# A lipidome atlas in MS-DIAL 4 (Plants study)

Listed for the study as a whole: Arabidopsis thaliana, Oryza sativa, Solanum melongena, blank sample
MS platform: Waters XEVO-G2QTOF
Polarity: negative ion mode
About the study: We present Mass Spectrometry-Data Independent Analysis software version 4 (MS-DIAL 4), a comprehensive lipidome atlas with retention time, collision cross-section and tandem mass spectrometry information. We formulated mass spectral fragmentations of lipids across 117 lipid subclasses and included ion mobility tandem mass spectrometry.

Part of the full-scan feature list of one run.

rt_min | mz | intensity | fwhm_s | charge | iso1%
11.26 | 121.0386 | 2.7e2 | 3 | - | -
11.27 | 123.0553 | 4.4e2 | 3 | - | -
11.27 | 142.8797 | 4.4e2 | 8 | - | -
11.27 | 101.9324 | 2.7e2 | 1 | - | -
11.27 | 158.8871 | 3.0e2 | 2 | - | -
11.28 | 195.8119 | 2.8e2 | 5 | - | -
11.29 | 110.0348 | 4.1e2 | 3 | - | -
11.29 | 127.0490 | 3.1e2 | 3 | - | -
11.29 | 124.0508 | 7.9e2 | 6 | - | -
11.29 | 144.8793 | 4.8e2 | 2 | - | -
11.29 | 672.4745 | 4.0e2 | 3 | - | -
11.30 | 257.8207 | 3.6e2 | 3 | - | -
11.30 | 219.8437 | 2.9e2 | 3 | - | -
11.30 | 694.4449 | 3.5e2 | 2 | - | -
11.31 | 120.0545 | 2.8e2 | 6 | - | -
11.32 | 146.9645 | 5.3e2 | 7 | - | -
11.32 | 696.4762 | 3.3e2 | 4 | - | -
11.32 | 231.9335 | 5.5e2 | 4 | - | -
11.32 | 134.0355 | 3.6e2 | 3 | - | -
11.33 | 693.4510 | 5.9e2 | 5 | - | -
11.33 | 399.9352 | 3.2e2 | 2 | - | -
11.34 | 197.8060 | 3.4e2 | 8 | - | -
11.35 | 245.9447 | 3.9e2 | 3 | - | -
11.35 | 697.4746 | 3.0e2 | 2 | - | -
11.35 | 110.0344 | 3.6e2 | 2 | - | -
11.35 | 127.0503 | 3.6e2 | 2 | - | -
11.35 | 137.0113 | 3.0e2 | 2 | - | -
11.36 | 243.9504 | 3.0e2 | 3 | - | -
11.37 | 669.4464 | 5.6e2 | 3 | - | -
11.38 | 123.0547 | 4.0e2 | 5 | - | -
11.38 | 485.2803 | 2.5e2 | 2 | - | -
11.39 | 694.4568 | 2.8e2 | 3 | - | -
11.39 | 249.9799 | 2.7e2 | 2 | - | -
11.40 | 377.2693 | 2.8e2 | 2 | - | -
11.40 | 134.0382 | 2.5e2 | 4 | - | -
11.40 | 187.9431 | 6.4e2 | 4 | - | -
11.40 | 125.0351 | 3.3e2 | 5 | - | -
11.40 | 142.8838 | 4.2e2 | 2 | - | -
11.40 | 697.4692 | 3.8e2 | 4 | - | -
11.40 | 197.8076 | 2.6e2 | 2 | - | -
11.41 | 112.9960 | 3.3e2 | 1 | - | -
11.41 | 110.0385 | 4.6e2 | 2 | - | -
11.41 | 148.0511 | 3.7e2 | 2 | - | -
11.42 | 159.8967 | 3.5e2 | 1 | - | -
11.42 | 255.8206 | 2.6e2 | 2 | - | -
11.42 | 101.9347 | 4.0e2 | 2 | - | -
11.43 | 146.9648 | 4.4e2 | 2 | - | -
11.43 | 201.9564 | 2.4e2 | 5 | - | -
11.43 | 377.2761 | 2.6e2 | 2 | - | -
11.44 | 130.0412 | 2.5e2 | 3 | - | -
11.44 | 231.9336 | 6.5e2 | 4 | - | -
11.44 | 672.4685 | 5.4e2 | 3 | - | -
11.45 | 669.4508 | 5.4e2 | 5 | - | -
11.45 | 151.0524 | 2.9e2 | 2 | - | -
11.45 | 148.0537 | 2.4e2 | 4 | - | -
11.46 | 231.9262 | 4.3e2 | 4 | - | -
11.46 | 219.8452 | 3.6e2 | 3 | - | -
11.46 | 127.0542 | 2.7e2 | 3 | - | -
11.46 | 106.0410 | 4.4e2 | 4 | - | -
11.46 | 161.8915 | 3.0e2 | 2 | - | -
11.47 | 187.9422 | 3.8e2 | 6 | - | -
11.47 | 107.0240 | 3.7e2 | 2 | - | -
11.47 | 197.8076 | 3.2e2 | 11 | - | -
11.47 | 102.9311 | 3.3e2 | 5 | - | -
11.47 | 320.7170 | 2.5e2 | 3 | - | -
11.48 | 159.9787 | 5.2e2 | 4 | - | -
11.48 | 673.4713 | 4.9e2 | 2 | - | -
11.48 | 136.0504 | 3.8e2 | 6 | - | -
11.48 | 146.9667 | 4.3e2 | 2 | - | -
11.49 | 937.5275 | 5.9e2 | 3 | - | -
11.50 | 257.8229 | 4.2e2 | 5 | - | -
11.50 | 195.8120 | 3.1e2 | 2 | - | -
11.50 | 144.9227 | 2.6e2 | 6 | - | -
11.50 | 182.8363 | 2.6e2 | 4 | - | -
11.50 | 672.4598 | 4.5e2 | 4 | - | -
11.51 | 224.8977 | 2.5e2 | 3 | - | -
11.51 | 322.7187 | 2.4e2 | 1 | - | -
11.51 | 159.8943 | 2.4e2 | 2 | - | -
11.52 | 699.4952 | 4.2e2 | 2 | - | -
11.52 | 130.0403 | 2.4e2 | 3 | - | -
11.53 | 134.0361 | 4.9e2 | 3 | - | -
11.53 | 255.8232 | 4.0e2 | 2 | - | -
11.53 | 151.0536 | 2.5e2 | 2 | - | -
11.54 | 257.8189 | 4.9e2 | 2 | - | -
11.54 | 136.0531 | 3.0e2 | 3 | - | -
11.55 | 144.8829 | 4.8e2 | 4 | - | -
11.55 | 187.9389 | 7.8e2 | 2 | - | -
11.55 | 672.4768 | 6.6e2 | 2 | - | -
11.55 | 199.8040 | 4.0e2 | 2 | - | -
11.56 | 696.4666 | 2.8e2 | 3 | - | -
11.56 | 159.8943 | 2.9e2 | 1 | - | -
11.56 | 243.9547 | 2.4e2 | 2 | - | -
11.56 | 137.0280 | 3.2e2 | 5 | - | -
11.57 | 124.0506 | 5.2e2 | 1 | - | -
11.57 | 125.0389 | 3.5e2 | 1 | - | -
11.57 | 148.0526 | 3.4e2 | 2 | - | -
11.57 | 693.4523 | 3.2e2 | 5 | - | -
11.58 | 146.9698 | 3.4e2 | 2 | - | -
11.58 | 107.0228 | 2.6e2 | 2 | - | -
11.58 | 112.9842 | 2.6e2 | 3 | - | -
11.58 | 127.0518 | 4.4e2 | 2 | - | -
11.58 | 671.4670 | 8.1e2 | 17 | - | -
11.58 | 150.0688 | 2.9e2 | 1 | - | -
11.58 | 243.9572 | 2.8e2 | 2 | - | -
11.59 | 136.0493 | 2.4e2 | 1 | - | -
11.59 | 110.0344 | 4.4e2 | 1 | - | -
11.59 | 673.4853 | 2.6e2 | 3 | - | -
11.60 | 255.8224 | 2.9e2 | 3 | - | -
11.60 | 146.8790 | 3.0e2 | 1 | - | -
11.61 | 695.4642 | 7.7e2 | 4 | - | -
11.61 | 101.9339 | 3.8e2 | 2 | - | -
11.61 | 377.2770 | 3.0e2 | 4 | - | -
11.61 | 226.8942 | 2.7e2 | 2 | - | -
11.61 | 127.0489 | 2.6e2 | 2 | - | -
11.61 | 485.2805 | 3.5e2 | 2 | - | -
11.62 | 144.9232 | 3.5e2 | 2 | - | -
11.62 | 697.4832 | 3.0e2 | 5 | - | -
11.62 | 186.8897 | 2.7e2 | 1 | - | -
11.63 | 144.8778 | 2.6e2 | 1 | - | -
11.63 | 669.4557 | 6.6e2 | 3 | - | -
11.63 | 159.9798 | 3.4e2 | 3 | - | -
11.63 | 125.0338 | 2.4e2 | 3 | - | -
11.64 | 123.0575 | 4.2e2 | 2 | - | -
11.65 | 144.8826 | 4.8e2 | 2 | - | -
11.65 | 158.8930 | 4.5e2 | 1 | - | -
11.66 | 257.8174 | 2.8e2 | 3 | - | -
11.67 | 142.8812 | 3.7e2 | 9 | - | -
11.67 | 195.8109 | 3.4e2 | 5 | - | -
11.67 | 221.8402 | 2.7e2 | 6 | - | -
11.68 | 937.5396 | 2.8e2 | 5 | - | -
11.68 | 696.4615 | 2.6e2 | 2 | - | -
11.68 | 673.4780 | 3.6e2 | 2 | - | -
11.68 | 187.9398 | 3.3e2 | 5 | - | -
11.68 | 125.0352 | 2.7e2 | 2 | - | -
11.69 | 146.9688 | 3.4e2 | 3 | - | -
11.69 | 162.8933 | 3.0e2 | 3 | - | -
11.69 | 130.9918 | 4.9e2 | 1 | - | -
11.69 | 122.0344 | 4.1e2 | 1 | - | -
11.69 | 137.0356 | 2.6e2 | 2 | - | -
11.69 | 231.9347 | 6.4e2 | 2 | - | -
11.70 | 159.9758 | 4.8e2 | 5 | - | -
11.70 | 144.8810 | 3.7e2 | 4 | - | -
11.70 | 159.8895 | 2.5e2 | 2 | - | -
11.70 | 136.0525 | 4.5e2 | 6 | - | -
11.70 | 693.4585 | 3.5e2 | 3 | - | -
11.71 | 146.9654 | 5.3e2 | 9 | - | -
11.71 | 669.4420 | 4.0e2 | 2 | - | -
11.72 | 160.9727 | 2.8e2 | 1 | - | -
11.72 | 257.8217 | 3.0e2 | 3 | - | -
11.72 | 112.9963 | 2.7e2 | 6 | - | -
11.72 | 187.9426 | 4.5e2 | 11 | - | -
11.74 | 669.4548 | 4.8e2 | 12 | 1 | 40
11.74 | 144.8838 | 4.4e2 | 4 | - | -
11.74 | 160.8918 | 2.9e2 | 2 | - | -
11.74 | 231.9313 | 4.8e2 | 2 | - | -
11.75 | 359.8742 | 3.5e2 | 2 | - | -
11.75 | 322.7166 | 2.5e2 | 2 | - | -
11.76 | 671.4742 | 6.0e2 | 3 | - | -
11.76 | 693.4530 | 4.3e2 | 2 | 1 | 48
11.76 | 245.9519 | 3.5e2 | 3 | - | -
11.76 | 695.4574 | 6.9e2 | 3 | - | -
11.76 | 697.4759 | 3.3e2 | 9 | - | -
11.76 | 255.8217 | 2.6e2 | 4 | - | -
11.77 | 134.0353 | 4.5e2 | 3 | - | -
11.77 | 696.4732 | 4.2e2 | 2 | - | -
11.77 | 101.9338 | 3.7e2 | 3 | - | -
11.78 | 139.0062 | 3.1e2 | 1 | - | -
11.78 | 107.0254 | 2.8e2 | 6 | - | -
11.78 | 110.0393 | 2.9e2 | 4 | - | -
11.78 | 137.0368 | 2.9e2 | 1 | - | -
11.78 | 106.0368 | 2.6e2 | 2 | - | -
11.79 | 144.8790 | 3.4e2 | 3 | - | -
11.79 | 322.7061 | 3.0e2 | 2 | - | -
11.79 | 162.8988 | 2.9e2 | 1 | - | -
11.79 | 197.8093 | 4.6e2 | 2 | - | -
11.79 | 144.9239 | 2.8e2 | 2 | - | -
11.79 | 130.0422 | 2.6e2 | 5 | - | -
11.81 | 257.8142 | 3.9e2 | 2 | - | -
11.81 | 142.8841 | 3.0e2 | 2 | - | -
11.81 | 112.9985 | 2.9e2 | 2 | - | -
11.81 | 695.4676 | 7.2e2 | 13 | - | -
11.81 | 119.9444 | 2.6e2 | 3 | - | -
11.82 | 695.4744 | 7.2e2 | 3 | - | -
11.82 | 127.0505 | 3.4e2 | 10 | - | -
11.82 | 377.2711 | 3.2e2 | 4 | - | -
11.83 | 231.9291 | 4.0e2 | 5 | - | -
11.83 | 162.8937 | 2.7e2 | 7 | - | -
11.83 | 182.8384 | 2.6e2 | 3 | - | -
11.83 | 125.0298 | 2.4e2 | 2 | - | -
11.84 | 245.9452 | 2.7e2 | 3 | - | -
11.84 | 148.0516 | 3.0e2 | 2 | - | -
11.85 | 102.9328 | 2.8e2 | 3 | - | -
11.86 | 106.0400 | 6.0e2 | 2 | - | -
11.86 | 322.7161 | 2.8e2 | 5 | - | -
11.86 | 137.0113 | 2.8e2 | 1 | - | -
11.86 | 125.0367 | 3.2e2 | 4 | - | -
11.87 | 124.0514 | 4.7e2 | 2 | - | -
11.87 | 107.0293 | 3.2e2 | 2 | - | -
11.87 | 159.8856 | 5.2e2 | 2 | - | -
11.87 | 159.9719 | 3.5e2 | 5 | - | -
